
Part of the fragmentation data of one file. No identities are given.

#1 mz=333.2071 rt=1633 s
m/z (Th)  Height
97.0585  0.02
191.1430  0.01
235.1340  0.05
236.1374  0.01
271.2046  0.01
287.2008  0.01
289.2115  0.02
333.2072  1.00
